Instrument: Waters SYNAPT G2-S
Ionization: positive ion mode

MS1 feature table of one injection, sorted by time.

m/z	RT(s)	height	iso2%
333.095	748	2.7e2	-
817.667	748	2.7e2	-
343.294	748	2.6e2	-
199.096	748	2.1e2	-
149.107	748	1.7e2	-
831.679	748	1.7e2	-
120.081	748	1.5e2	-
136.088	748	1.5e2	-
251.160	748	1.3e2	-
162.102	753	3.6e2	-
236.170	753	3.2e2	-
293.172	753	2.4e2	-
239.087	753	1.8e2	-
213.146	753	1.8e2	-
311.255	757	3.6e2	-
360.241	757	3.0e2	-
299.165	757	2.5e2	-
292.073	757	1.4e2	-
224.027	757	1.4e2	-
347.182	761	3.3e2	-
430.388	761	2.2e2	-
285.132	761	2.0e2	-
504.848	761	1.5e2	-
136.049	761	1.1e2	-
395.032	761	9.8e1	-
301.162	764	4.1e2	-
429.240	764	2.4e2	-
135.003	764	2.4e2	-
280.096	764	2.2e2	-
376.218	764	1.7e2	-
191.129	764	1.4e2	-
277.105	764	1.1e2	-
355.285	768	2.5e2	-
285.204	768	2.1e2	-
175.018	768	1.9e2	-
361.245	768	1.6e2	-
572.832	768	1.3e2	-
114.893	768	1.2e2	-
226.152	771	1.1e3	-
199.180	771	5.0e2	-
